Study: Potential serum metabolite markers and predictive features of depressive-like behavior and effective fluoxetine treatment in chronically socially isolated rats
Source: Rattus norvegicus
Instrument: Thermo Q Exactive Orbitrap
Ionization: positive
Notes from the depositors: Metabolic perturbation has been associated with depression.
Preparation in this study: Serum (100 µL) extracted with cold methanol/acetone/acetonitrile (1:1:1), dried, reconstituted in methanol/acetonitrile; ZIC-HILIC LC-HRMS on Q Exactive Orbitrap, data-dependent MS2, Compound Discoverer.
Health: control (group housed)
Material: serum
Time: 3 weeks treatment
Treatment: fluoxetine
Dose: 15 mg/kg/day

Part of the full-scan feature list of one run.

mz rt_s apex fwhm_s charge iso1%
250.0929 146 5.9e5 10 - -
231.1334 146 5.0e5 13 - -
198.0758 146 3.5e5 33 1 10
195.0761 146 2.8e5 10 - -
267.1155 146 1.8e5 17 - -
125.0707 146 1.1e5 13 - -
238.1067 146 1.0e5 10 - -
269.1488 146 1.0e5 10 - -
440.1939 146 1.0e5 13 - -
189.1230 146 7.6e4 10 - -
209.0917 146 7.3e4 23 - -
531.3090 146 6.7e4 27 - -
129.0653 146 6.5e4 47 - -
182.9848 146 5.7e4 66 - -
287.1593 146 5.2e4 17 - -
253.1161 146 4.6e4 20 - -
172.0964 146 4.4e4 20 - -
108.0806 146 3.6e4 40 - -
137.0707 146 2.5e4 33 - -
124.0585 146 1.9e4 20 - -
144.9819 150 1.3e6 20 - -
217.1179 150 1.3e6 13 1 10
116.0704 150 1.3e6 20 1 5
146.0809 150 8.2e5 13 - -
110.0599 150 5.6e5 13 - -
261.1439 150 4.7e5 13 - -
190.0165 150 4.5e5 13 - -
167.0733 150 3.0e5 13 - -
510.2688 150 2.7e5 13 - -
281.1489 150 2.5e5 17 - -
112.0755 150 1.3e5 13 - -
207.0433 150 1.0e5 10 - -
199.1074 150 9.1e4 13 - -
223.1437 150 8.8e4 10 - -
157.0969 150 7.9e4 13 - -
464.2997 150 7.7e4 17 - -
514.2822 150 5.7e4 40 - -
241.1540 150 4.7e4 13 - -
439.2769 150 4.6e4 13 - -
169.0968 150 3.3e4 27 - -
86.0234 150 2.7e4 47 - -
516.2967 150 2.2e4 23 - -
178.1223 150 2.0e4 37 - -
150.0576 153 9.1e5 20 - -
88.0391 153 5.2e5 127 - -
307.0739 153 4.9e5 13 - -
264.1435 153 1.7e5 27 1 16
96.0442 153 1.1e5 13 - -
116.1068 153 7.4e4 63 - -
229.1178 153 7.1e4 27 - -
226.1068 153 6.6e4 30 - -
219.1012 153 6.0e4 17 - -
126.0547 153 5.9e4 13 - -
202.1071 153 5.8e4 17 - -
186.0757 153 5.0e4 30 - -
100.0391 153 4.3e4 107 - -
236.0584 153 3.6e4 27 - -
151.0751 153 2.5e4 20 - -
139.9876 153 2.1e4 37 - -
498.2874 156 6.9e5 17 1 27
90.0548 156 4.6e5 47 - -
267.0969 156 2.3e5 13 - -
480.2770 156 2.2e5 17 1 31
168.0765 156 1.9e5 13 - -
608.3839 156 9.3e4 13 - -
126.0660 156 7.6e4 13 - -
250.1279 156 7.6e4 20 - -
183.0763 156 6.4e4 13 - -
520.2694 156 6.2e4 27 - -
140.0703 156 5.8e4 27 - -
239.1307 156 5.7e4 13 - -
245.1127 156 4.4e4 13 - -
242.0751 156 4.3e4 27 - -
215.1022 156 3.2e4 27 - -
168.1227 156 2.8e4 37 - -
462.2660 156 2.4e4 27 - -
235.1688 156 2.1e4 17 - -
206.1019 160 2.5e5 13 - -
251.1207 160 2.4e5 13 - -
113.0344 160 2.2e5 17 - -
278.1227 160 1.3e5 10 - -
601.2646 160 1.0e5 13 - -
626.4611 160 9.9e4 13 1 42
464.2482 160 6.1e4 13 - -
127.0500 160 5.2e4 10 - -
557.3607 160 5.1e4 13 - -
188.0915 160 4.8e4 23 - -
267.1586 160 3.5e4 13 - -
243.1333 160 3.2e4 27 - -
158.1173 160 3.1e4 40 - -
540.3343 160 2.9e4 13 - -
301.1176 160 2.7e4 17 - -
504.3136 160 2.6e4 13 - -
133.1010 160 2.3e4 20 - -
129.0656 163 1.0e6 10 - -
132.0476 163 4.2e5 13 - -
90.0370 163 3.2e5 13 - -
108.0476 163 3.0e5 13 - -
210.1484 163 1.8e5 20 - -
172.0399 163 1.8e5 13 - -
405.3714 163 1.1e5 13 - -
244.1174 163 1.1e5 37 - -
151.0576 163 8.2e4 13 - -
430.3750 163 5.3e4 37 - -
97.0395 163 3.2e4 23 - -
127.0388 166 6.9e5 17 - -
245.0947 166 4.8e5 13 1 12
255.1332 166 3.9e5 13 - -
144.0653 166 3.7e5 23 - -
598.4301 166 3.7e5 17 1 37
147.0550 166 3.5e5 13 - -
83.0574 166 3.4e5 56 - -
181.0968 166 2.7e5 13 - -
402.1303 166 2.5e5 13 - -
104.0704 166 1.8e5 20 - -
87.0551 166 1.7e5 13 - -
247.0742 166 1.2e5 13 - -
404.1273 166 8.1e4 13 - -
142.0860 166 7.7e4 13 - -
442.2063 166 6.6e4 17 - -
182.0809 166 5.7e4 17 - -
188.0702 166 4.9e4 17 - -
100.1118 166 4.1e4 110 - -
262.1279 166 3.8e4 37 - -
143.0815 166 3.7e4 20 - -
447.3820 166 3.4e4 30 - -
227.1020 166 3.2e4 17 - -
200.0915 166 3.1e4 30 - -
93.0446 166 2.1e4 23 - -
132.1016 170 7.9e5 86 1 6
118.0860 170 7.1e5 106 - -
400.1147 170 5.6e5 13 - -
105.0422 170 3.1e5 23 - -
513.2979 170 2.5e5 17 - -
88.0755 170 2.3e5 47 - -
496.2713 170 2.1e5 17 1 24
402.1116 170 2.0e5 13 - -
176.0914 170 1.9e5 13 - -
124.0755 170 1.9e5 17 - -
173.0846 170 1.8e5 17 - -
301.1749 170 1.6e5 10 1 20
570.3985 170 1.6e5 13 - -
498.3236 170 1.6e5 13 - -
228.1953 170 1.4e5 30 - -
244.1901 170 9.3e4 17 - -
152.0703 170 7.8e4 30 - -
174.0758 170 7.6e4 10 - -
272.1849 170 7.4e4 13 - -
368.4241 170 6.5e4 30 - -
283.1277 170 6.3e4 17 - -
83.0674 170 5.8e4 13 - -
384.3460 170 5.7e4 33 - -
191.1175 170 5.4e4 13 - -
338.3411 170 5.3e4 30 - -
123.0804 170 5.1e4 30 - -
294.2268 170 3.6e4 33 - -
150.0911 170 2.6e4 27 - -
175.0863 170 2.5e4 27 - -
166.0493 173 1.3e6 13 - -
430.2941 173 1.2e6 16 - -
515.3138 173 1.0e6 17 1 33
213.1229 173 6.2e5 13 - -
90.0548 173 5.1e5 26 - -
208.0964 173 4.7e5 17 - -
148.0389 173 3.8e5 13 - -
154.0859 173 1.9e5 13 - -
168.0651 173 1.8e5 10 - -
558.3115 173 1.7e5 13 - -
159.0761 173 1.6e5 10 - -
70.0651 173 1.5e5 20 - -
414.1302 173 1.1e5 13 - -
83.0692 173 9.5e4 13 - -
284.2213 173 9.0e4 23 - -
652.4088 173 5.9e4 10 - -
81.0472 173 4.5e4 37 - -
104.1068 176 1.2e6 33 - -
412.2834 176 1.1e6 16 - -
448.3046 176 9.2e5 16 - -
84.0572 176 6.7e5 76 - -
83.0628 176 6.4e5 29 - -
86.0962 176 4.7e5 37 - -
175.1073 176 3.2e5 10 - -
170.1171 176 3.0e5 16 - -
171.0760 176 2.6e5 13 - -
488.2967 176 2.6e5 13 - -
199.1073 176 2.1e5 10 - -
102.0911 176 1.5e5 83 - -
118.1225 176 1.2e5 17 - -
702.2150 180 6.2e5 10 - -
120.0653 180 5.9e5 16 - -
168.0607 180 3.0e5 13 - -
116.0526 180 2.8e5 10 - -
703.4059 183 5.6e5 13 - -
125.0100 183 1.9e5 16 - -
238.1224 186 1.0e6 23 - -
326.3770 186 7.9e5 10 - -
238.1295 186 7.4e5 26 - -
238.0721 186 7.3e5 26 - -
238.0000 186 6.6e5 19 - -
238.0649 186 6.4e5 23 - -
357.1561 186 5.3e5 23 - -
248.0834 186 5.0e5 23 - -
116.0572 186 3.0e5 26 - -
101.0368 186 1.6e5 23 - -
60.0230 189 1.4e6 19 - -
239.0894 189 1.3e6 23 - -
475.1901 189 1.2e6 19 1 19
141.0099 189 1.2e6 19 - -
129.0696 189 1.1e6 23 - -
115.0540 189 1.1e6 19 - -
140.0259 189 9.8e5 23 - -
240.0793 189 9.8e5 29 - -
154.0774 189 8.9e5 19 - -
153.0695 189 8.2e5 23 - -
168.0805 189 7.3e5 19 - -
278.1747 189 6.5e5 19 - -
144.0930 189 5.1e5 23 - -
641.2191 189 4.4e5 16 - -
118.0649 189 4.1e5 23 - -
137.0141 189 4.1e5 19 - -
237.0911 189 3.9e5 19 - -
172.0878 189 3.8e5 19 - -
177.0462 189 3.6e5 19 - -
144.0565 189 3.4e5 19 - -
149.0146 189 3.3e5 16 - -
643.2166 189 2.6e5 16 - -
141.0695 189 2.6e5 19 - -
142.0230 189 2.5e5 19 - -
130.0730 189 2.2e5 13 - -
138.0091 189 2.2e5 19 - -
142.0775 189 2.0e5 19 - -
89.0376 189 2.0e5 23 - -
60.2738 189 1.9e5 19 - -
154.0415 189 1.9e5 26 - -
185.1198 189 1.7e5 29 - -
192.0568 189 1.7e5 23 - -
182.0364 189 1.6e5 26 - -
91.0531 189 1.5e5 23 - -
101.0707 189 1.5e5 39 - -
83.0511 189 9.8e4 33 - -
238.0587 193 1.1e6 16 - -
116.0611 193 9.4e5 19 - -
238.1368 193 8.8e5 23 - -
238.1258 193 8.4e5 29 - -
721.2099 193 8.1e5 16 - -
723.2080 193 6.5e5 13 - -
143.0853 193 5.9e5 23 - -
130.0774 193 4.7e5 23 - -
138.9943 193 4.6e5 23 - -
143.0069 193 4.5e5 16 - -
152.0617 193 3.3e5 16 - -
240.0534 193 2.8e5 19 - -
130.0649 193 2.2e5 26 - -
154.0728 193 2.2e5 10 - -
77.0376 193 2.0e5 19 - -
103.0530 193 1.6e5 23 - -
140.9912 193 1.6e5 26 - -
163.0261 193 1.5e5 19 - -
157.0882 193 1.4e5 26 - -
115.0531 196 1.1e6 29 - -
114.0103 196 3.7e5 23 - -
238.1474 196 2.4e5 23 - -
368.4240 202 3.5e5 10 - -
148.0754 206 7.6e5 13 1 12
640.4402 206 5.9e5 16 1 48
184.0600 206 4.9e5 26 - -
227.1020 206 4.5e5 29 1 20
170.1171 206 3.9e5 29 - -
152.0702 206 2.6e5 10 - -
531.3079 206 2.3e5 16 - -
280.0473 206 2.0e5 13 - -
335.0209 206 1.4e5 16 - -
102.0543 206 7.7e4 23 - -
429.2560 206 6.5e4 19 - -
414.1300 206 6.2e4 23 - -
512.2664 209 6.2e5 19 1 26
529.2928 209 5.7e5 19 1 34
773.5248 209 2.4e5 13 - -
394.1976 209 2.3e5 13 - -
777.5201 209 1.6e5 19 - -
267.1332 209 1.5e5 16 - -
275.1590 209 1.1e5 13 - -
170.0808 209 8.4e4 23 - -
154.9898 209 7.9e4 23 - -
431.2347 209 4.2e4 23 - -
284.3303 212 5.2e5 13 - -
122.0687 212 1.9e5 13 - -
572.2979 212 1.9e5 13 - -
350.2676 212 1.1e5 16 - -
153.0655 212 5.9e4 26 - -
103.0630 215 8.4e5 16 - -
151.0608 215 4.4e5 13 - -
102.0688 215 3.1e5 16 - -
72.0807 215 1.5e5 65 - -
119.5227 215 1.3e5 13 - -
139.1188 215 9.0e4 19 - -
139.0499 218 1.0e6 13 - -
104.1067 218 9.6e5 16 - -
74.0963 218 6.4e5 141 - -
242.2833 218 5.2e5 10 - -
366.3354 218 3.9e5 16 - -
244.0268 218 3.4e5 16 - -
294.0629 218 2.8e5 13 - -
370.3666 218 2.7e5 16 - -
253.0477 218 2.4e5 13 - -
390.3352 218 2.3e5 13 - -
121.0282 218 2.1e5 13 - -
429.3715 218 1.3e5 23 - -
833.5463 218 1.3e5 13 - -
194.1173 218 1.3e5 26 - -
188.0701 218 9.0e4 13 - -
151.0611 222 8.2e5 13 - -
244.1901 222 8.0e5 20 - -
88.0391 222 4.5e5 52 - -
342.3355 222 4.0e5 16 - -
283.1027 222 2.5e5 13 - -
281.1486 222 2.3e5 13 - -
299.1591 222 2.3e5 13 - -
389.2243 222 1.5e5 26 - -
114.0659 222 7.6e4 26 - -
256.2992 225 9.1e5 13 - -
150.0547 225 5.4e5 23 - -
168.0651 225 4.7e5 33 - -
219.1738 225 3.9e5 29 - -
144.0652 225 3.6e5 26 - -
64.0158 225 3.3e5 42 - -
419.2349 225 2.1e5 20 - -
297.1003 225 1.6e5 10 - -
130.0496 225 1.2e5 39 - -
334.2366 225 8.7e4 36 - -
74.0599 228 5.9e4 52 - -
164.0524 232 1.4e6 13 - -
228.2682 232 9.0e5 13 - -
147.0914 232 5.8e5 13 - -
77.0376 232 5.4e5 10 - -
71.9895 232 4.0e5 13 - -
105.0689 232 3.8e5 13 - -
224.1033 232 3.3e5 13 - -
120.0806 232 3.2e5 13 - -
522.2846 232 2.8e5 59 - -
121.0880 232 2.6e5 13 - -
67.0417 232 2.4e5 95 - -
647.3375 232 2.4e5 16 - -
191.0628 232 2.3e5 23 - -
648.3399 232 1.9e5 13 - -
554.3236 232 1.4e5 13 - -
149.0708 232 9.6e4 13 - -
221.0896 235 1.2e6 10 - -
152.0495 235 7.6e5 16 - -
257.1123 235 5.2e5 16 - -
118.0649 235 3.0e5 26 - -
103.0530 235 2.8e5 13 - -
254.0932 235 2.3e5 13 - -
79.0532 235 1.9e5 10 - -
77.0365 235 9.4e4 33 - -
83.0514 235 8.7e4 36 - -
115.0500 238 7.3e5 10 - -
90.0548 238 6.3e5 49 - -
112.0503 238 5.9e5 13 - -
286.1025 238 5.8e5 10 - -
154.0607 238 5.5e5 19 - -
632.3557 238 4.7e5 10 - -
83.0568 238 2.4e5 33 - -
122.0962 238 2.2e5 33 - -
106.0524 238 6.1e4 95 - -
84.0572 241 6.2e5 76 - -
393.2192 241 3.7e5 10 - -
101.0707 241 1.5e5 53 - -
65.0378 241 5.5e4 23 - -
241.0934 245 1.5e6 13 - -
310.1403 245 1.4e6 10 - -
165.0463 245 1.3e6 13 - -
128.0618 245 1.3e6 13 1 8
151.0306 245 8.8e5 13 - -
239.0895 245 7.8e5 13 - -
60.0230 245 7.8e5 13 - -
737.3945 245 7.8e5 13 1 37
115.0532 245 7.3e5 13 - -
129.0697 245 6.9e5 13 - -
191.0432 245 6.2e5 13 - -
140.0259 245 5.7e5 13 - -
153.0695 245 5.5e5 13 - -
141.0099 245 5.4e5 13 - -
154.0774 245 4.6e5 13 - -
116.0612 245 3.8e5 13 - -
168.0805 245 3.8e5 13 - -
143.0853 245 3.4e5 13 - -
237.1053 245 3.0e5 13 - -
138.9943 245 2.9e5 13 - -
137.0142 245 2.5e5 10 - -
177.0463 245 2.3e5 13 - -
144.0931 245 2.2e5 13 - -
130.0774 245 1.8e5 13 - -
374.3615 248 4.0e5 10 - -
330.3357 251 1.2e6 13 - -
390.3568 251 3.5e5 13 - -
181.0526 251 2.7e5 19 - -
222.1844 251 1.3e5 10 - -
104.1068 254 1.0e6 16 - -
230.1748 254 5.4e5 16 1 11
